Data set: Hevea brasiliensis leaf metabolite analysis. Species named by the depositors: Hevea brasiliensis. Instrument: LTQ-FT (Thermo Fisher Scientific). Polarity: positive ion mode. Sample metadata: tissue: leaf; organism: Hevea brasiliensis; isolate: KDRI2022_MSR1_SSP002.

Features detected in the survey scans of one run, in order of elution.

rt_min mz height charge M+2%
42.65 305.135 5.1e3 - -
42.65 382.029 4.4e3 - -
42.65 570.325 3.9e3 - -
42.65 675.357 3.3e3 - -
42.69 541.282 1.0e4 - -
42.69 304.641 9.9e3 - -
42.69 304.634 7.0e3 - -
42.69 309.004 6.5e3 - -
42.69 405.208 5.9e3 - -
42.69 491.336 2.9e3 - -
42.79 311.001 6.7e3 - -
42.79 505.362 2.8e3 - -
42.82 271.183 2.3e4 1 -
42.82 271.186 1.4e4 1 -
42.82 249.202 8.2e3 1 -
42.85 236.184 1.5e4 - -
42.85 266.233 9.7e3 - -
42.85 608.270 3.7e3 - -
42.85 266.228 3.1e3 - -
42.85 266.231 2.9e3 - -
42.88 249.204 6.9e3 1 -
42.88 208.039 2.7e3 - -
42.91 305.136 4.0e3 - -
42.94 309.004 6.6e3 - -
42.94 485.288 3.5e3 - -
42.94 270.301 3.1e3 - -
43.09 469.354 1.5e4 1 -
43.09 309.004 5.7e3 - -
43.09 305.142 5.6e3 - -
43.09 405.196 5.3e3 - -
43.09 844.459 5.0e3 - -
43.09 553.596 4.2e3 - -
43.13 271.188 2.3e4 - -
43.13 304.634 8.0e3 2 -
43.13 814.989 3.7e3 - -
43.13 612.209 3.3e3 - -
43.13 570.325 3.1e3 - -
43.13 266.233 3.0e3 - -
43.20 235.183 1.3e4 - -
43.20 816.986 4.9e3 - -
43.20 812.423 3.7e3 - -
43.20 626.279 3.4e3 - -
43.20 843.438 3.4e3 - -
43.20 540.605 3.1e3 3 -
43.20 405.709 2.8e3 - -
43.31 821.362 2.7e3 - -
43.35 743.033 2.9e3 - -
43.41 304.635 5.4e3 - -
43.45 811.906 4.8e3 - -
43.48 379.039 1.6e4 - -
43.48 304.641 1.0e4 - -
43.48 541.282 1.0e4 - -
43.48 235.183 1.0e4 - -
43.48 609.236 4.6e3 1 -
43.48 541.617 3.7e3 - -
43.48 810.339 3.7e3 2 -
43.48 1123.534 3.6e3 - -
43.48 405.448 3.3e3 - -
43.48 612.290 3.2e3 - -
43.48 203.096 2.9e3 - -
43.51 679.391 2.1e4 1 -
43.51 696.385 1.3e4 - -
43.51 843.456 1.3e4 - -
43.51 701.340 1.3e4 1 -
43.51 701.360 1.2e4 1 -
43.51 661.381 1.1e4 - -
43.51 529.278 8.3e3 - -
43.51 380.022 7.5e3 - -
43.51 769.361 6.9e3 - -
43.51 405.208 4.9e3 2 -
43.51 350.687 4.5e3 - -
43.51 405.196 4.4e3 - -
43.51 405.459 4.3e3 - -
43.51 679.360 3.6e3 - -
43.51 272.192 3.3e3 - -
43.51 312.998 3.0e3 - -
43.55 249.206 4.5e3 - -
43.63 311.001 4.1e3 - -
43.67 236.184 1.6e4 - -
43.67 249.206 3.6e3 - -
43.67 818.414 3.3e3 - -
43.67 821.893 3.3e3 - -
43.74 235.183 9.6e3 - -
43.74 309.004 6.9e3 - -
43.74 405.459 4.3e3 - -
43.78 271.189 1.4e4 - -
43.78 405.208 5.7e3 - -
43.78 311.001 4.6e3 - -
43.82 559.288 5.1e3 - -
43.82 311.988 4.1e3 - -
43.85 779.435 4.9e3 - -
43.95 599.410 1.0e4 1 -
43.99 701.373 5.6e3 - -
43.99 696.418 5.0e3 - -
43.99 812.421 4.0e3 - -
43.99 1127.692 3.0e3 - -
43.99 541.615 2.7e3 - -
44.09 271.188 8.1e3 - -
44.13 379.039 1.7e4 - -
44.13 469.354 1.3e4 1 -
44.13 380.022 9.8e3 - -
44.13 304.635 8.1e3 2 -
44.13 377.032 4.7e3 - -
44.13 405.457 4.4e3 - -
44.13 405.447 4.4e3 - -
44.13 608.275 3.7e3 - -
44.13 1141.660 3.0e3 - -
44.13 579.270 2.9e3 - -
44.17 304.641 9.2e3 - -
44.17 811.904 4.5e3 - -
44.17 843.408 4.1e3 - -
44.17 562.844 2.8e3 - -
44.32 381.036 5.7e3 - -
44.32 249.206 2.7e3 - -
44.36 304.634 6.3e3 2 -
44.48 304.641 7.6e3 - -
44.51 377.042 1.9e4 - -
44.51 379.039 1.4e4 - -
44.51 309.004 6.1e3 - -
44.55 381.036 5.5e3 - -
44.55 311.001 5.0e3 - -
44.55 470.357 3.7e3 - -
44.55 343.266 3.1e3 - -
44.62 382.029 3.1e3 - -
44.65 236.184 1.3e4 - -
44.65 305.136 3.5e3 - -
44.65 338.686 3.0e3 - -
44.69 677.362 1.2e4 - -
44.72 655.391 1.6e4 1 -
44.72 311.995 1.5e4 - -
44.72 677.342 8.0e3 1 -
44.72 672.387 7.3e3 1 -
44.72 311.001 6.0e3 - -
44.72 655.362 3.0e3 - -
44.72 405.204 2.9e3 2 -
44.75 377.042 2.0e4 - -
44.75 561.840 1.0e4 - -
44.75 469.354 8.7e3 - -
44.75 337.235 8.6e3 - -
44.75 304.634 6.2e3 - -
44.75 381.036 5.5e3 - -
44.75 405.196 5.0e3 - -
44.75 1118.641 3.3e3 - -
44.82 236.184 1.3e4 - -
44.89 516.323 5.8e3 - -
44.93 266.175 7.8e3 2 -
44.93 1101.616 3.2e3 1 -
44.93 1101.667 3.1e3 1 -
44.93 1118.693 3.1e3 1 -
44.93 553.257 2.7e3 - -
44.96 553.278 2.2e4 1 -
44.96 605.292 1.9e4 1 -
44.96 353.260 1.5e4 1 -
44.96 533.344 1.3e4 - -
44.96 497.295 1.3e4 1 -
44.96 266.169 1.2e4 - -
44.96 1029.637 1.1e4 1 -
44.96 1052.594 1.1e4 1 -
44.96 538.300 9.9e3 - -
44.96 1046.593 8.1e3 1 -
44.96 583.415 8.1e3 - -
44.96 266.676 8.0e3 - -
44.96 268.647 8.0e3 2 -
44.96 515.304 7.6e3 - -
44.96 266.173 6.4e3 - -
44.96 534.295 6.4e3 - -
44.96 266.176 6.3e3 - -
44.96 1119.607 6.0e3 - -
44.96 1120.730 6.0e3 - -
44.96 525.811 5.2e3 - -
44.96 268.652 5.1e3 - -
44.96 269.153 4.7e3 - -
44.96 498.309 4.5e3 - -
44.96 248.656 4.3e3 - -
44.96 248.651 3.9e3 - -
44.96 268.654 3.3e3 - -
44.96 1109.579 3.3e3 1 -
44.96 595.262 3.2e3 - -
44.96 382.029 3.1e3 - -
45.00 309.991 1.0e4 - -
45.00 1067.574 9.5e3 2 -
45.00 353.265 7.7e3 - -
45.00 533.361 7.2e3 - -
45.00 551.352 3.3e3 - -
45.00 605.267 3.2e3 - -
45.03 469.354 5.6e3 - -
45.03 673.280 3.9e3 - -
45.10 307.994 1.5e4 - -
45.10 304.641 6.4e3 2 -
45.10 311.001 5.6e3 - -
45.10 405.208 4.6e3 2 -
45.10 405.459 4.2e3 - -
45.10 305.136 3.9e3 - -
45.10 562.843 2.9e3 - -
45.14 311.988 3.8e3 - -
45.18 811.403 9.6e3 - -
45.18 236.180 4.5e3 - -
45.21 541.282 6.4e3 - -
45.21 309.004 5.8e3 - -
45.21 304.634 5.1e3 - -
